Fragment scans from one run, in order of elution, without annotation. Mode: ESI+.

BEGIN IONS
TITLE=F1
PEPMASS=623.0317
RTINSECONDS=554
125.994 5
204.977 5
267.936 3
269.934 4
287.948 5
289.942 4
291.939 3
331.950 15
333.947 4
349.962 3
351.956 11
352.941 4
353.957 5
373.963 4
393.968 22
395.968 5
413.976 19
415.970 16
416.960 4
455.986 20
457.980 5
475.991 22
477.987 46
540.006 100
541.012 6
558.016 35
559.015 5
623.034 86
END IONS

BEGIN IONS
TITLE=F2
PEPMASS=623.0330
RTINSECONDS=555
269.936 7
274.931 5
287.946 8
289.943 9
290.925 5
291.935 5
309.948 6
311.951 5
329.951 5
331.954 15
351.962 13
352.945 5
353.957 6
393.968 26
411.978 5
413.973 14
415.969 16
416.955 6
455.985 23
457.983 10
475.993 28
477.989 38
478.989 5
540.005 100
541.007 14
558.016 33
559.015 4
623.030 74
END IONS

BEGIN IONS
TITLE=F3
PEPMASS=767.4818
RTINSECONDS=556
95.090 8
124.941 6
129.072 5
155.016 5
190.889 6
195.099 6
198.974 100
209.092 6
216.987 6
284.972 5
299.266 9
313.271 12
327.293 9
337.125 5
451.181 5
509.472 6
523.487 6
534.846 5
537.486 7
551.501 58
552.507 28
553.505 8
579.529 18
580.539 8
593.558 14
599.437 8
711.492 6
767.483 56
END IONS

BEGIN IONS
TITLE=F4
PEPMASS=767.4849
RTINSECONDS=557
109.105 9
176.991 4
198.975 100
199.978 5
216.957 5
216.985 20
223.089 4
249.097 4
285.240 5
295.238 4
313.251 4
313.275 4
328.290 5
339.167 4
353.149 7
469.221 4
489.262 5
512.237 7
519.526 4
523.465 6
524.313 4
538.492 5
551.503 35
552.515 12
579.536 7
593.565 7
594.558 5
767.476 33
END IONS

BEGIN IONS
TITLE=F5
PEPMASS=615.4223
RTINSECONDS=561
101.030 7
125.022 5
138.098 4
139.076 5
177.051 28
179.146 6
229.118 5
245.116 24
253.142 5
263.144 6
268.162 4
277.092 4
282.107 5
284.121 4
333.323 6
338.357 4
386.159 4
393.290 28
394.254 4
394.304 17
409.275 6
409.299 6
412.366 4
451.178 4
543.364 5
571.412 5
615.419 100
END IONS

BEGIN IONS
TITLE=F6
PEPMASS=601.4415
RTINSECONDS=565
152.084 5
153.052 4
155.113 4
165.057 4
167.109 4
187.142 4
217.094 4
221.175 4
231.100 4
233.079 4
237.080 5
243.066 4
245.124 4
267.111 4
270.283 5
293.136 4
295.184 5
301.092 4
304.146 4
329.130 4
339.085 4
437.185 4
543.394 4
555.433 10
557.471 7
558.053 4
599.425 39
601.441 100
END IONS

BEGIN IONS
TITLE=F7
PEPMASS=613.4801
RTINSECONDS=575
142.904 1
144.101 1
151.071 1
153.056 1
193.084 1
197.081 2
198.085 1
207.101 1
239.093 1
249.197 1
269.135 1
282.249 1
291.146 1
295.131 1
311.240 1
323.149 1
327.165 1
361.110 1
361.203 2
393.296 1
471.348 3
502.387 1
541.453 3
542.461 1
569.441 1
569.500 1
570.494 1
613.479 100
END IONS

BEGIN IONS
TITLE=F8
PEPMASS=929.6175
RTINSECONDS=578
140.070 3
195.006 21
197.016 2
198.969 4
200.036 2
228.907 2
237.115 2
291.119 2
299.230 2
299.256 5
300.253 4
301.266 4
341.303 4
342.306 3
551.508 5
552.488 4
565.522 4
566.514 3
613.143 3
645.334 6
646.330 3
647.344 2
687.414 4
688.393 3
759.519 3
767.485 3
767.556 3
929.623 100
END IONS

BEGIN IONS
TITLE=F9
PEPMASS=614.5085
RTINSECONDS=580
107.092 3
115.078 3
163.116 3
170.129 3
211.023 3
219.174 17
225.148 3
227.134 5
237.110 3
240.031 3
249.038 3
259.164 3
260.009 3
279.011 3
284.120 3
300.315 4
310.302 3
326.172 3
353.160 3
355.077 4
362.224 7
472.366 5
475.391 3
570.452 3
614.513 100
END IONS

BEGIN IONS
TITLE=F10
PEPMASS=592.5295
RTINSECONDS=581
119.089 5
121.070 4
123.047 4
123.084 3
133.069 4
137.060 7
155.075 18
165.131 11
171.129 4
175.111 7
181.093 4
193.124 11
197.146 4
211.131 5
236.175 3
249.179 5
261.156 8
277.181 3
309.331 17
310.309 100
311.310 14
322.251 3
327.335 28
445.401 5
463.408 6
464.422 5
519.470 8
520.468 4
END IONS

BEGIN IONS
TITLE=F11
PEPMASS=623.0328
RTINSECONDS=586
149.096 52
163.113 10
187.149 11
191.107 40
201.164 35
215.144 16
219.103 15
229.158 100
230.162 18
231.171 14
247.169 76
248.172 12
257.153 35
275.164 100
276.167 20
293.174 24
311.185 20
393.971 13
413.980 10
455.986 13
475.996 12
477.990 21
517.459 57
518.463 22
540.006 52
541.001 11
558.017 19
623.034 58
END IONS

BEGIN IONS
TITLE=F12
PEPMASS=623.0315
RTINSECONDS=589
149.097 25
191.106 16
201.161 13
219.103 8
229.160 25
247.170 16
248.173 11
257.156 9
258.157 7
275.163 20
289.940 12
293.170 11
329.961 8
331.954 11
351.961 11
353.957 7
393.967 27
413.975 13
415.967 15
455.983 16
475.993 22
477.991 45
478.981 7
517.461 25
540.004 100
541.008 9
558.013 25
623.034 94
END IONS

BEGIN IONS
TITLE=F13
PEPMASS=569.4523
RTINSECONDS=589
97.090 5
147.119 6
149.132 5
177.012 6
178.094 6
191.178 4
201.092 5
205.121 4
216.111 4
219.106 4
223.098 5
240.981 5
268.210 4
282.280 12
283.292 7
300.325 7
310.311 6
311.313 5
312.321 6
324.181 5
328.337 4
450.381 4
512.371 6
513.382 7
515.378 6
538.187 4
567.437 100
569.457 20
END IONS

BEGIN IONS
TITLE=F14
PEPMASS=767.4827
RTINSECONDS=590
95.090 4
111.124 3
123.118 3
151.154 3
176.989 4
181.091 3
198.927 4
198.976 100
199.976 3
203.066 4
209.075 3
216.986 14
263.127 3
299.252 3
301.206 4
313.266 3
437.202 4
475.236 3
489.166 3
489.256 3
511.242 9
551.502 32
552.509 16
553.486 3
579.558 3
580.530 3
594.554 3
767.480 41
END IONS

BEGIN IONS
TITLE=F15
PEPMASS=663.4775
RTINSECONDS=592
95.090 16
137.128 5
139.117 5
155.108 6
191.181 13
193.082 6
195.004 64
196.004 8
199.080 6
221.088 6
247.108 5
263.167 13
273.145 7
323.197 5
353.154 5
468.413 7
476.381 9
491.327 5
495.267 13
496.261 9
503.366 6
531.345 10
551.330 7
552.325 6
574.341 6
589.449 6
661.480 6
663.484 100
END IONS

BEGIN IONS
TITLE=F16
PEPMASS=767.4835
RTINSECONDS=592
101.072 7
119.093 3
155.013 3
176.988 4
177.089 5
198.975 100
216.992 8
225.203 3
239.064 4
257.147 3
257.248 4
289.099 3
299.264 4
313.273 8
323.166 3
327.289 5
363.254 4
402.173 3
475.259 4
489.270 9
511.226 5
523.473 6
539.259 3
551.439 3
551.502 40
552.506 18
765.502 3
767.484 62
END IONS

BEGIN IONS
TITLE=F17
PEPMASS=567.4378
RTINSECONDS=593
95.090 4
97.066 3
109.058 3
109.105 4
137.063 3
149.100 4
179.108 4
191.072 4
195.106 5
209.076 3
225.220 4
229.151 3
235.128 3
239.125 3
263.092 3
282.276 33
284.291 5
309.312 3
310.258 4
310.309 21
311.291 4
315.155 3
327.335 3
467.340 6
468.358 5
518.466 4
565.498 5
567.436 100
END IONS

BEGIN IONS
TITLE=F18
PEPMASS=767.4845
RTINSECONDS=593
123.118 4
151.042 3
175.099 3
198.974 100
199.978 3
209.073 6
216.982 7
267.264 3
285.252 3
291.194 3
299.275 6
302.214 3
313.273 9
314.289 3
315.234 5
327.278 3
475.247 4
477.291 3
511.248 4
512.223 5
551.505 55
552.507 20
553.259 3
553.510 3
579.536 4
634.411 3
749.487 3
767.483 46
END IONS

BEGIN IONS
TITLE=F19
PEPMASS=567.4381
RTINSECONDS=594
109.104 4
123.122 8
140.121 4
173.062 4
179.102 5
185.091 4
209.079 5
211.092 3
223.093 4
237.115 6
281.296 8
282.281 20
283.276 5
293.140 3
294.177 4
295.152 4
299.162 4
299.315 4
310.307 23
311.319 9
327.335 6
342.261 3
389.302 3
467.348 36
468.350 7
469.384 3
565.517 5
567.436 100
END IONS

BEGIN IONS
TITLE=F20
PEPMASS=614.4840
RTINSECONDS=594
109.107 51
128.059 56
147.081 52
149.084 46
153.093 47
166.089 64
195.131 48
200.004 45
223.092 45
229.119 49
239.118 52
282.291 82
293.169 46
296.904 41
309.065 42
310.316 45
311.309 43
397.186 44
443.298 58
471.337 69
485.357 55
487.377 45
540.033 41
558.413 100
569.487 51
582.464 48
END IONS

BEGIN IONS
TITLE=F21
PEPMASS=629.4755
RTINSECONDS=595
164.944 1
175.069 2
181.085 1
187.020 1
197.067 1
199.030 1
219.100 2
229.082 1
233.079 1
233.152 2
235.119 2
251.130 2
277.184 1
285.006 2
287.008 1
361.023 1
377.196 6
393.303 2
394.315 2
483.347 3
487.369 2
527.365 2
540.384 1
572.404 1
583.428 2
584.427 1
627.453 3
629.474 100
END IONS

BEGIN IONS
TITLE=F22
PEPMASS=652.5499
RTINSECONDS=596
95.086 7
109.106 14
123.047 8
123.122 8
151.084 8
177.058 8
181.084 11
193.128 7
193.157 10
209.131 8
211.091 8
217.169 7
225.096 8
235.133 21
253.299 7
263.125 15
263.158 20
273.146 11
285.187 7
291.155 21
291.202 13
307.265 10
309.166 7
319.187 100
377.244 7
509.452 25
515.439 9
543.435 9
END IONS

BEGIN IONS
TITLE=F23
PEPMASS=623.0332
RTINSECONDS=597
204.976 7
207.097 6
247.931 6
273.140 7
287.948 9
289.945 7
291.152 6
291.191 8
319.188 16
329.958 11
331.953 17
333.945 6
349.968 7
373.959 12
393.964 23
395.964 7
411.978 7
413.974 33
415.967 12
455.984 31
457.975 10
475.990 20
477.988 40
478.989 5
540.006 100
541.010 19
558.017 29
623.031 76
END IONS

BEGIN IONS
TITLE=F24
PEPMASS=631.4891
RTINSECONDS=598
97.068 2
175.077 2
209.068 2
235.087 3
236.104 2
249.073 2
249.145 34
250.145 4
255.097 2
279.195 2
284.996 2
349.194 3
381.292 2
383.112 2
384.103 2
401.100 4
414.052 2
417.290 3
490.394 2
503.365 8
504.371 4
527.364 3
603.444 3
604.446 2
613.483 2
617.360 2
629.474 42
631.490 100
END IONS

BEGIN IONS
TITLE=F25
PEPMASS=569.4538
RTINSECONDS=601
95.088 2
111.120 3
124.053 2
175.026 2
209.079 2
227.105 2
250.121 2
263.231 2
267.077 2
281.079 2
282.278 3
283.273 3
310.306 3
311.316 2
312.328 2
317.164 2
331.251 2
365.148 2
401.263 2
467.335 2
468.344 2
471.326 2
471.356 2
472.316 2
486.370 4
487.379 3
567.437 17
569.452 100
END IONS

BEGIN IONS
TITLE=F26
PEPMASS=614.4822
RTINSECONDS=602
140.074 5
178.094 4
178.123 5
191.103 5
211.121 6
217.051 5
217.075 5
219.108 4
219.136 10
221.103 4
229.083 5
230.994 4
237.098 4
251.125 6
277.199 6
309.168 5
329.164 4
361.198 6
361.234 4
363.214 5
374.314 6
475.375 9
490.783 5
521.283 4
549.446 5
557.448 5
570.464 5
614.485 100
END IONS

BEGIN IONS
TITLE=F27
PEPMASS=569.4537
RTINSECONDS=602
122.115 6
133.106 7
165.106 8
175.071 16
179.107 6
195.101 6
225.072 5
244.020 6
248.174 6
257.026 5
262.181 6
282.284 5
299.302 8
308.153 6
310.309 9
312.318 8
445.387 5
449.749 7
467.349 8
471.342 60
472.343 19
486.230 5
486.368 100
487.363 28
499.262 6
566.523 6
567.440 48
569.456 65
END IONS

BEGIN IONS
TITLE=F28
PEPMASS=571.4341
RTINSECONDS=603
95.092 5
110.076 4
139.115 5
163.073 5
175.074 16
193.079 9
205.123 5
221.114 5
243.230 4
246.127 6
262.186 4
267.107 6
275.275 5
295.114 5
317.129 9
319.147 7
470.027 4
471.281 4
471.342 92
472.343 24
486.300 8
486.366 100
487.366 29
568.384 4
568.441 5
568.469 6
569.453 21
571.433 42
END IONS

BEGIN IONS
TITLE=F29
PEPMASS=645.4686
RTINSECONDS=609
127.159 2
211.094 1
223.096 12
224.102 1
247.159 1
251.130 9
252.133 3
269.136 2
375.175 2
437.318 3
447.381 2
487.334 3
499.281 2
499.340 6
500.345 2
514.359 14
515.377 2
516.375 2
521.377 2
521.417 2
523.481 1
543.402 100
544.404 26
545.405 6
546.406 2
642.528 2
643.454 21
645.468 53
END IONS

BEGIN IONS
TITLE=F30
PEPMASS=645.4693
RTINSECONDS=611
101.028 4
113.103 4
123.041 5
143.103 3
175.129 3
193.078 11
223.099 11
235.098 4
237.138 5
251.127 18
282.093 4
334.174 4
394.195 3
405.184 4
410.919 3
499.335 8
500.332 4
501.331 4
514.367 16
543.313 7
543.403 100
544.408 39
545.404 7
642.607 4
643.452 8
643.526 4
645.468 81
END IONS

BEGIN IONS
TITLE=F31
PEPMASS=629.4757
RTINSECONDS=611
95.074 5
177.058 5
189.137 5
194.973 5
209.070 5
225.045 6
259.126 5
271.118 5
329.167 4
334.180 4
357.053 6
392.306 4
393.289 5
486.365 12
487.369 5
499.382 5
529.371 5
543.398 4
563.464 8
563.521 4
564.475 4
572.475 4
573.406 11
574.419 8
581.428 4
587.449 4
627.464 26
629.474 100
END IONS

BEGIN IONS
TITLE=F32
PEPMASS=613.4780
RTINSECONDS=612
98.934 2
111.087 1
135.117 1
147.084 2
208.094 1
220.087 1
237.118 2
269.136 2
274.159 1
282.271 3
310.311 2
314.127 1
318.170 1
361.123 1
361.155 1
361.195 4
369.173 2
373.014 1
385.218 1
459.207 1
485.344 1
497.379 1
557.411 2
559.403 1
586.440 1
611.310 2
611.476 1
613.482 100
END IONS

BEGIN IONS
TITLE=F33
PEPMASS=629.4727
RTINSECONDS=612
136.085 7
137.057 8
157.084 7
191.101 8
207.105 9
212.094 8
219.121 9
223.068 12
225.053 13
247.091 8
247.129 11
286.014 7
292.165 7
347.271 8
355.072 16
373.092 7
375.203 8
383.200 8
391.317 9
394.296 8
441.261 8
486.358 7
563.451 16
573.414 23
574.428 9
584.356 8
627.463 8
629.473 100
END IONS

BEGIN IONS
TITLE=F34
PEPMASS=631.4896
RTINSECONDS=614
108.047 2
109.070 3
120.054 2
132.986 2
176.083 4
177.033 2
185.979 2
197.073 2
214.055 2
215.137 2
235.139 3
249.118 2
281.147 3
301.072 3
333.272 2
358.059 2
372.141 2
379.208 2
380.222 6
421.343 2
461.241 2
493.211 2
563.491 2
573.383 3
577.181 2
586.539 3
629.474 19
631.488 100
END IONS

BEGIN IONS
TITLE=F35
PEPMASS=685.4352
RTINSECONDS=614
685.436 100
END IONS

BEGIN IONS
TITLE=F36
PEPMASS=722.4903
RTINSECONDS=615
383.140 2
439.202 10
440.207 3
495.264 55
496.268 17
497.272 3
551.328 53
551.501 2
552.332 19
553.333 4
607.390 38
608.393 17
609.398 3
663.454 17
664.454 9
665.460 2
685.435 100
686.439 5
703.441 1
END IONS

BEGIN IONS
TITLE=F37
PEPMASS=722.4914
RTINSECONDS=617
439.202 8
440.209 2
495.263 44
496.267 14
497.272 2
551.326 47
551.503 1
552.331 18
553.332 4
607.388 35
608.393 12
609.392 3
663.454 15
664.455 7
665.459 1
685.434 100
686.439 5
END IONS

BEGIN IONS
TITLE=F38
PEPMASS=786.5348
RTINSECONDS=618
109.107 1
122.100 2
123.094 12
124.056 1
124.089 100
125.084 26
126.072 2
126.085 4
176.991 1
195.001 9
433.135 1
439.205 3
449.324 1
495.261 13
496.268 4
497.268 1
551.240 1
551.329 16
552.335 3
565.515 1
607.296 1
607.326 1
607.388 20
608.397 6
609.439 1
663.458 7
664.462 3
END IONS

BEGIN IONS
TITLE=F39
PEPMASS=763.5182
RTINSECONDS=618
97.081 3
98.075 10
100.114 6
101.075 100
102.076 3
102.097 6
102.131 6
176.987 3
195.003 54
195.093 2
198.974 29
216.987 4
246.225 2
283.045 2
383.944 2
423.187 3
476.140 2
489.252 3
495.253 4
551.321 3
552.342 2
565.521 2
566.520 3
608.374 2
608.404 4
664.446 3
760.521 3
761.519 2
END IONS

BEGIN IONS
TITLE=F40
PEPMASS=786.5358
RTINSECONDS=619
96.055 2
123.095 5
124.001 1
124.090 100
125.089 27
126.088 3
176.993 3
195.004 10
196.002 2
198.974 4
312.118 1
439.200 3
495.260 13
496.278 6
551.328 15
552.329 4
553.349 2
563.487 2
565.499 2
593.510 1
593.571 1
607.391 11
608.410 6
609.403 2
663.451 9
664.453 5
783.502 3
784.481 2
END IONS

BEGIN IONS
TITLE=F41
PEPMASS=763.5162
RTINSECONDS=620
98.075 6
101.075 100
102.074 7
102.133 10
137.135 6
149.105 5
176.992 9
184.072 8
195.003 91
195.986 7
196.009 5
197.002 6
197.069 5
198.974 50
210.967 5
216.985 5
299.245 6
300.272 6
489.262 6
551.323 5
563.470 7
565.520 6
566.530 11
608.396 6
663.459 6
694.451 6
760.528 5
761.458 5
END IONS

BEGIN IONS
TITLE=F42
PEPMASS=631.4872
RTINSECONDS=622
135.122 10
153.097 6
158.998 5
162.070 6
168.056 6
197.085 5
213.076 5
225.038 8
264.226 5
285.239 6
301.014 6
328.310 6
329.171 5
335.225 7
357.053 8
359.021 6
419.323 6
433.297 9
563.465 28
564.463 15
565.470 8
577.426 6
592.007 5
623.031 6
629.478 23
631.487 100
END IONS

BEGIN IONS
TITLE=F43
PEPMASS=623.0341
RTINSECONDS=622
165.091 9
203.063 7
212.932 7
227.952 7
285.943 9
289.923 8
292.924 10
327.962 7
331.949 10
354.945 8
393.971 33
394.965 8
395.967 9
413.974 12
415.966 9
435.256 7
455.957 8
455.991 17
475.994 30
477.994 50
540.006 100
540.065 8
541.006 11
558.006 22
559.012 8
560.033 7
563.462 9
623.032 99
END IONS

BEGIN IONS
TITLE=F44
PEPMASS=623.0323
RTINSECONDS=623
207.095 9
243.937 9
246.915 11
248.979 12
285.954 11
287.944 28
290.925 9
292.917 9
323.143 9
329.962 10
331.959 29
333.942 8
353.954 10
393.967 49
413.974 41
415.968 31
416.966 16
455.989 24
457.982 12
475.987 40
477.986 70
478.995 8
540.009 100
541.005 11
558.019 58
563.464 12
621.413 10
623.031 85
END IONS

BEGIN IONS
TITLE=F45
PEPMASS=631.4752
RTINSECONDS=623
125.137 6
137.060 12
148.977 5
159.032 5
175.111 5
179.101 5
184.962 6
195.106 5
202.100 5
256.244 5
262.145 5
273.067 6
285.250 9
287.196 5
313.272 7
337.149 5
355.061 6
356.071 7
532.481 5
559.531 5
563.383 8
563.462 100
564.467 31
565.478 9
573.318 5
629.335 5
629.466 15
END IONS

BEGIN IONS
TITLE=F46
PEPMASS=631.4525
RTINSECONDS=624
123.051 5
130.165 5
169.085 5
184.949 5
189.007 5
209.079 6
241.005 6
257.248 6
261.036 5
270.149 4
281.052 4
285.245 15
299.245 5
323.138 5
363.161 4
377.173 5
379.215 4
404.155 5
531.317 5
563.207 7
563.460 100
564.469 35
565.466 17
569.432 5
571.426 6
622.020 8
629.483 8
629.560 10
END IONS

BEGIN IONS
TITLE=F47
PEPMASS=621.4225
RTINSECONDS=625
125.995 12
261.146 7
289.934 15
290.934 10
302.224 7
316.948 9
329.952 9
333.942 9
391.975 9
393.972 21
395.969 8
413.973 8
415.980 14
434.964 7
455.991 13
457.983 9
475.990 18
477.993 39
538.013 7
540.007 100
541.000 8
558.017 21
560.526 10
563.450 13
564.470 7
617.496 17
618.500 49
619.496 12
END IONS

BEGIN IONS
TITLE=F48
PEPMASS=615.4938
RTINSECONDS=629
169.001 1
185.186 1
193.193 1
201.086 1
204.997 1
205.200 1
237.139 1
243.128 1
245.109 1
283.123 1
295.156 1
335.154 1
361.197 1
363.208 4
364.214 2
409.225 1
455.384 1
457.421 1
556.413 1
557.398 1
558.424 1
559.514 10
560.478 1
560.521 3
571.437 1
587.455 1
613.479 47
615.494 100
END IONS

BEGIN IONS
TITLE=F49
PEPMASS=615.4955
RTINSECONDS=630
150.098 1
167.146 1
181.085 7
193.083 1
193.107 1
245.116 2
246.115 1
300.300 1
335.179 1
341.152 1
361.188 1
363.210 6
387.166 1
443.401 1
449.010 1
455.385 7
456.384 2
467.089 1
483.394 1
556.411 1
557.437 1
559.521 8
560.513 4
587.475 2
613.341 1
613.408 4
613.482 54
615.496 100
END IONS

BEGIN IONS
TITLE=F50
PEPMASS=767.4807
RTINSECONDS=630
101.074 3
123.114 2
151.161 2
177.995 3
179.109 2
198.974 100
199.982 5
200.978 2
216.983 12
217.160 2
290.136 2
301.203 2
313.277 3
315.217 3
329.239 2
423.200 2
489.252 4
517.288 3
520.258 2
525.247 4
551.507 15
552.505 8
560.515 3
563.473 2
579.552 3
631.490 3
693.444 3
767.487 45
END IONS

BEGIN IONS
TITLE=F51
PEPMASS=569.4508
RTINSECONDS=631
103.014 1
109.101 1
177.058 1
209.077 1
210.121 1
232.888 1
245.114 1
260.169 1
267.122 1
276.210 1
281.049 1
283.264 3
284.303 1
292.749 1
308.983 1
310.294 1
311.302 1
312.325 1
317.172 1
345.160 1
348.185 1
479.223 1
505.325 2
510.443 1
566.495 1
567.446 1
567.483 2
569.454 100
END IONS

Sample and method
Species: Bacillus subtilis
MS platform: maXis
Study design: Bacillus subtilis EA-CB0015 morphotype strains (ML, S, T, and the combined MLDT) were compared with the wild type. Intracellular and extracellular methanol-water extracts were profiled by LC-MS/MS to see how metabolite profiles differ between morphotypes.
This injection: genotype: morphotype S; strain: EA-CB0015
Data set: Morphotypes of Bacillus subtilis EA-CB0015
